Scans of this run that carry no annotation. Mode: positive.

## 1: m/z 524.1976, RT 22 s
184.0875|1
183.0845|11
182.0812|100
166.0578|9
165.0544|92
163.0597|1
147.0436|10
145.0495|3
137.0788|7
136.0754|73
127.0379|1
123.0436|11
119.0486|5

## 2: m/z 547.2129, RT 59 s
365.1097|1
343.1008|1
206.0974|2
205.0965|27
189.0754|11
188.0708|100
183.1516|1
159.0900|3
147.0611|1
146.0594|9
144.0810|3
132.0803|1
118.0660|2

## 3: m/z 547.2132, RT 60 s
365.1047|6
343.2031|8
206.1028|6
205.0981|52
189.0744|24
188.0693|100
183.1485|4
146.0607|10

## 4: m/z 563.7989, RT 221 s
360.1993|11
316.1360|7
264.1390|5
263.1409|13
230.1610|12
229.1556|100
215.1401|9
203.1037|17
185.0925|28
175.1065|14
130.0832|5
110.0712|5
104.0532|9

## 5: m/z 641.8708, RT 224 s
530.2960|3
503.2436|3
440.2430|4
431.2322|3
398.2084|3
303.1290|3
288.1468|3
245.1322|17
244.1285|100
244.0741|3
227.1026|7
216.1008|4
211.1461|3
201.1219|5
173.1279|18
169.1362|4
147.0775|24
70.0654|2

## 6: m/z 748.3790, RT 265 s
748.3766|8
546.2831|19
544.2792|10
431.2012|8
416.2421|27
415.2377|100
342.1870|9
334.1445|6
318.1834|22
316.1339|14
314.1211|8
229.1029|5
211.1445|46
205.1001|8
203.1040|8
185.0938|11
183.1500|48
104.0530|7

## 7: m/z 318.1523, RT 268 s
318.1518|45
233.1162|19
232.1147|100
133.0671|2
87.0454|5

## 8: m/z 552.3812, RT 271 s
552.3799|28
421.2903|6
343.2445|9
342.2421|13
325.2290|5
324.2335|14
306.2151|5
230.1613|19
229.1570|100
212.1474|6
211.1465|59
184.1517|8
183.1506|36
120.0814|5
86.0972|8
70.0654|5

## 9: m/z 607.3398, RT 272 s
594.3295|7
581.3479|8
399.2086|8
365.2207|15
337.2270|25
252.1411|7
245.1305|7
233.1318|7
231.1197|13
230.1160|100
217.1369|10
213.1622|15
213.0882|12
185.1645|17
183.1507|18
155.0835|14
136.0775|18
70.0653|12

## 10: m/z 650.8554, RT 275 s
609.3470|9
594.3315|12
399.2033|7
365.2221|23
337.2270|31
301.1979|6
300.1954|26
252.1359|7
245.1296|6
231.1185|8
230.1163|100
217.1374|7
213.0897|9
201.1252|37
183.1518|8
173.1310|13
155.0833|8
136.0777|6

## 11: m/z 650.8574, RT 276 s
594.3308|9
399.2061|9
366.2256|8
365.2215|22
338.2289|7
337.2295|34
300.1958|28
252.1363|9
231.1182|14
230.1165|100
217.1378|8
213.0890|13
201.1262|38
183.1508|8
173.1303|25
155.0828|10
133.0617|8
70.0652|9

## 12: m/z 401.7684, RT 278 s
377.2042|9
376.2041|31
364.2401|35
279.1504|10
261.1402|15
252.1570|19
251.1531|100
235.1271|9
234.1253|34
233.1420|11
229.1573|39
223.1591|51
183.1476|10
178.1365|12
166.0634|46
138.0680|9
110.0716|19
70.0668|17

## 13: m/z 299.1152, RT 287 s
299.1148|100
271.0823|8
225.0771|15
212.0679|2
211.0601|17
197.0456|2
179.0350|3

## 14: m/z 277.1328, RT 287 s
185.0508|2
167.0362|2
159.0589|1
158.0554|6
157.0521|100
157.0171|8
140.0064|2
139.0049|41
134.0549|2
133.0513|47
130.0222|1
129.0198|18
116.0461|1
115.0407|30
111.0092|13
105.0207|2
68.9989|3

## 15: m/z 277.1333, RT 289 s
185.0493|5
177.0081|5
167.0345|3
158.0565|6
157.0520|100
139.0050|47
133.0512|55
129.0198|36
115.0410|38
111.0090|22
105.0193|5
68.9974|5

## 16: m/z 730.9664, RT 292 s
730.9648|53
672.9255|14
672.4267|17
616.3854|27
615.8788|34
560.3411|12
559.8419|18
559.3391|30
511.3176|12
510.8141|33
441.3167|20
367.2422|15
310.2201|15
231.1736|25
211.1474|18
197.1324|82
169.1367|100
86.0976|14

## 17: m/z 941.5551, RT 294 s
941.5552|100
883.0127|15
826.4730|16
825.9683|17
731.4671|17
730.9662|23
730.3917|17
441.3162|31
421.1806|67
292.1353|87
275.1068|14
258.1138|14
231.1756|17
211.1488|16
197.1330|15
181.1010|32
169.1371|16
136.0778|48

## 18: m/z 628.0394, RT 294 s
510.8107|12
422.1801|9
421.1803|36
293.1386|15
292.1353|68
275.1085|20
264.1399|10
258.1129|17
231.1735|41
211.1496|12
197.1333|20
183.1522|14
181.1015|59
169.1376|29
137.0813|9
136.0776|100
86.0985|31
70.0674|16

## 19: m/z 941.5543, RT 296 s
941.5552|83
825.9655|25
795.4896|22
731.4618|24
730.9663|26
730.4000|21
617.3066|16
615.8875|23
441.3133|46
422.1856|30
421.1832|97
292.1353|100
231.1750|25
211.1486|28
197.1345|22
183.1514|24
181.1016|38
136.0777|60

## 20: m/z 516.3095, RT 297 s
464.2791|7
463.2798|33
462.2762|100
338.2627|16
337.2604|65
319.2482|26
241.2025|7
227.1838|10
227.1461|24
213.1684|20
211.1536|7
209.1359|11
208.0686|26
199.1508|11
185.1354|8
159.1216|10
147.1186|7
126.0246|30

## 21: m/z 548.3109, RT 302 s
542.2989|19
541.2886|33
470.2536|51
410.2465|52
359.2195|19
342.1917|33
339.2113|53
324.1847|27
229.1071|21
211.1495|33
200.1077|24
183.1556|41
182.0857|64
165.0592|78
137.0828|18
136.0785|100
120.0837|36
86.0984|53

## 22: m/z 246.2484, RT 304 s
246.2477|100
229.2299|4
228.2356|30
202.2202|5
184.2141|6
106.0877|13
102.0933|4
88.0772|11

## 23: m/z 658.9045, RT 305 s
574.3828|55
421.2892|23
376.2053|25
365.2448|19
364.2427|92
336.2265|17
292.1343|58
252.1581|21
251.1561|100
223.1607|24
211.1490|43
205.1028|62
188.0745|75
183.1549|33
166.0647|16
159.0947|27
101.0727|16
86.0982|17

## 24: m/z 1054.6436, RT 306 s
1054.6421|100
956.5714|15
939.5568|17
648.3574|26
647.3546|83
619.3701|18
534.2664|21
518.3110|30
441.3174|43
421.1825|44
407.2741|16
390.2483|17
292.1358|50
258.1145|23
227.1816|46
199.1855|28
181.1028|17
136.0799|29

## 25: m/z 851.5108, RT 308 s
735.9235|14
630.8557|16
607.3221|17
551.3023|11
550.2999|41
441.3174|42
438.2146|25
437.2132|100
410.2210|11
409.2179|60
338.1429|57
324.2375|17
231.1764|60
211.1495|31
197.1343|14
183.1539|28
169.1375|58
86.0984|13

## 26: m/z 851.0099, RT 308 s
736.4249|11
630.8549|13
607.3241|15
550.2996|35
441.3167|39
438.2163|25
437.2133|100
410.2211|15
409.2176|62
339.1458|11
338.1430|59
324.2365|16
231.1756|57
211.1488|31
197.1334|15
183.1525|25
169.1377|65
86.0985|20

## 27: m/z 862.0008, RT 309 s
861.9997|100
812.9642|5
812.4656|4
741.9639|3
631.3573|4
607.3262|4
550.3023|5
441.3200|7
438.2175|4
437.2142|17
409.2173|13
338.1452|9
324.2342|4
231.1747|11
211.1490|6
183.1523|4
169.1378|10
86.0986|4

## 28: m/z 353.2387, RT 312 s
353.2392|100
351.1920|11
335.2234|1
334.1855|3
333.1780|1
291.1156|2
288.1275|5
287.1237|10
273.1047|2
270.1155|2
269.1135|9
260.1320|1
259.1296|4
251.1035|2
247.0898|1
241.1172|2
231.0970|5
213.0841|2

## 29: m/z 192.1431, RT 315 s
192.1444|8
138.0680|6
135.0488|11
120.0580|7
119.0531|100
118.0712|5
109.0662|24
107.0509|13
100.0800|5
91.0558|63

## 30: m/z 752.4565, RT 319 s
556.2741|6
539.2689|6
538.2562|15
466.2951|11
465.2974|29
464.2934|100
421.1757|5
231.1768|7
215.1871|6
201.1721|5

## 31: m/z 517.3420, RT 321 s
486.2758|28
466.2910|10
465.2966|26
464.2942|100
464.2282|4
354.1805|5
340.2786|5
339.2773|14
321.2627|9
288.1333|8
262.1188|6
216.1845|4
215.1837|6
208.0673|4
201.1688|18
161.1334|6
148.0069|26
126.0251|13

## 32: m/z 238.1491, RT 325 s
238.1501|8
179.1300|11
178.1263|100
162.0948|3
150.1306|5
150.0997|1
149.0850|5
148.0774|18
137.0995|6
136.1153|24
135.1051|2
121.0912|5
119.0869|7
119.0642|2
109.1025|3
109.0662|5
108.0827|3
94.0656|2

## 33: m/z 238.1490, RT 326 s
238.1487|14
179.1311|8
178.1261|100
150.1303|4
149.0892|4
148.0780|21
137.0990|5
136.1141|34
121.0909|4
109.0669|16
94.0697|4

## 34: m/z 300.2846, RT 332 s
235.1748|5
209.1560|5
140.1460|10
118.0767|16
117.0726|100
115.0562|23
91.0564|5

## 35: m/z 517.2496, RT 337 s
258.2201|26
257.2168|100
201.1941|5
183.1803|12
177.0571|7
155.0116|7

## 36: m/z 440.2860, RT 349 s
440.2881|12
423.2733|1
422.2725|2
363.2017|1
258.2223|1
258.1139|2
257.2160|6
185.0790|6
184.0775|100
166.0675|1
125.0018|7
105.1121|1
104.1091|25
86.0977|6

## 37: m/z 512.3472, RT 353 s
512.3448|29
494.3401|5
311.2719|3
258.1178|4
185.0792|5
184.0768|100
177.0573|5
125.0022|8
104.1080|22

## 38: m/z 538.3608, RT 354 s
538.3597|30
521.3624|2
520.3528|7
518.3333|3
365.1126|2
337.2802|2
337.2499|2
263.2453|1
258.1186|2
258.1012|1
185.0805|8
184.0768|100
125.0006|6
104.1085|27
86.0981|7

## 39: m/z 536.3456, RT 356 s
536.3469|3
520.3617|4
520.3259|4
519.3408|8
518.3334|22
500.3278|3
459.3545|4
441.3410|12
383.3385|11
258.1124|4
185.0803|7
184.0775|100
125.0021|5
104.1079|17

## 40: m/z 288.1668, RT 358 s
288.1655|28
138.0943|23
136.0494|6
135.0460|100

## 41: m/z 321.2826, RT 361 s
321.2821|14
285.2281|3
210.1583|15
209.1553|100
175.1536|1
149.0965|2
139.0730|5
133.1019|1
127.0759|8

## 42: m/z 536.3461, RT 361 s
536.3406|26
520.3453|5
185.0794|10
184.0772|100
125.0017|6
104.1084|12

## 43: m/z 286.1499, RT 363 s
286.1516|14
202.0609|13
201.0585|100
173.0616|9
172.0520|2
171.0481|27
159.0469|6
151.1001|5
150.0982|2
143.0518|29
135.0468|42
134.0957|2
115.0572|21
112.0788|4

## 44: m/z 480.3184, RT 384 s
480.3199|11
185.0793|7
184.0772|100
104.1081|20

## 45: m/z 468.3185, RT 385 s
468.3186|15
450.3074|4
286.2518|1
285.2487|6
258.1150|3
185.0802|6
184.0772|100
125.0020|8
105.1118|1
104.1089|21
86.0981|5

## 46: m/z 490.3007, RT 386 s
490.2998|13
487.7936|2
451.3092|2
450.3069|7
433.2319|2
432.2285|29
431.2264|100
387.1967|3
286.2552|8
285.2484|28
216.9823|3
212.0570|2
184.0766|3
176.9983|2
146.9846|22
105.1106|4
104.1090|35
86.0970|4

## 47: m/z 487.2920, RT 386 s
457.7386|3
450.3056|6
432.2301|11
431.2255|100
334.9705|3
286.2494|3
285.2480|27
212.0507|3
184.0789|3
172.9529|3
146.9833|15
104.1085|24

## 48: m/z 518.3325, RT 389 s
518.3311|15
500.3283|4
459.1950|2
457.2425|6
311.2639|3
185.0823|7
184.0768|100
184.0211|2
146.9868|7
125.0009|6
104.1064|12

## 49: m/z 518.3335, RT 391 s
518.3335|22
500.3226|4
335.2635|2
258.1152|3
185.0797|6
184.0769|100
125.0018|6
105.1120|1
104.1086|19
86.0978|3

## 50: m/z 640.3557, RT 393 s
338.2839|23
337.2802|100
304.0829|4
294.0818|4
263.2407|4
220.0402|13
188.0988|6

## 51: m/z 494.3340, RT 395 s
494.3340|20
477.3297|2
476.3206|5
312.2680|1
311.2667|4
258.1111|3
186.0809|1
185.0791|6
184.0769|100
166.0637|1
125.0016|6
104.1089|19
86.0977|4

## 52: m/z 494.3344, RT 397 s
494.3352|15
477.3210|1
476.3238|4
311.2634|5
258.1156|3
186.0819|1
185.0804|7
184.0769|100
166.0655|1
125.0024|7
104.1090|22
86.0982|4

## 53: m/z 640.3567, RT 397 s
640.3528|4
604.3354|12
586.3243|7
557.3169|15
556.3127|49
539.3057|5
538.3043|15
338.2838|27
337.2801|100
294.0781|7
220.0414|7
206.1050|12
189.0993|5
188.0951|48
170.0838|6
152.0731|19
140.0741|10
122.0614|10

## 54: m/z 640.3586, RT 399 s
622.3469|3
604.3352|5
586.3273|6
558.3201|3
557.3183|14
556.3153|42
538.3023|16
338.2826|24
337.2797|100
294.0790|11
220.0419|7
206.1063|8
189.0995|5
188.0958|47
170.0834|4
152.0742|11
140.0726|10
122.0616|12

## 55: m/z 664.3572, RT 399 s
662.3452|13
626.3323|6
623.0496|9
622.0391|100
610.3265|6
581.3212|10
580.3124|30
562.3036|11
540.0168|6
457.2405|15
362.2802|8
361.2797|29
351.3282|5
220.0421|7
206.1031|5
188.0963|23
152.0709|8
140.0726|8

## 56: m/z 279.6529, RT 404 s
240.1047|26
216.9807|17
198.9696|13
190.9689|15
184.0775|100
181.0285|18
180.9633|9
172.9594|14
166.0668|8
162.9490|8
154.9458|12
139.0334|10
136.9352|19
131.0047|8
125.0018|46
110.9796|8
104.1081|16
86.0986|14

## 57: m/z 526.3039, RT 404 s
387.2889|6
386.2857|30
385.2816|100
187.0861|5
186.0821|14
185.1356|5
185.0821|8
184.0764|15
159.1199|6
147.1201|4
145.1036|7
143.0900|5
133.0985|7
131.0886|11
119.0890|11
117.0748|5
105.0702|8
93.0713|6

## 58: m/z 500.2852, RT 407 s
500.2834|13
474.2145|8
473.2071|21
458.2448|22
457.2406|100
439.2309|12
377.2729|6
362.2845|11
361.2815|48
338.2852|7
337.2787|22
330.2868|19
269.2286|6
203.1837|7
195.0085|11
131.0875|5
120.9678|8
119.0885|5

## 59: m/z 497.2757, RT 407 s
494.5803|5
474.2063|11
473.2049|31
458.2444|16
457.2408|100
439.2304|19
377.2810|9
361.2784|23
338.2847|7
337.2792|40
337.2113|6
330.2865|16
195.0043|12
184.0773|10
133.1043|5
120.9689|8
119.0882|7
81.0725|4

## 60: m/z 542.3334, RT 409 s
542.3325|16
539.8263|2
539.3289|3
509.7857|2
503.3419|2
502.3394|5
485.2654|4
484.2622|25
483.2585|100
473.2075|4
439.2299|2
338.2846|3
337.2812|12
337.2130|3
184.0772|16
146.9846|16
104.1090|33
86.0983|4

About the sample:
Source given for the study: food metagenome
Instrument: maXis
Sample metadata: extract: ethanol-water (19:1); setting: solid material, frozen; method: C18 reverse phase UHPLC, ESI positive, Bruker maXis impact HD; food category: food_source_plant; material: Hummus
Project: GFOP - Food - Beverage - Data set 1
Repository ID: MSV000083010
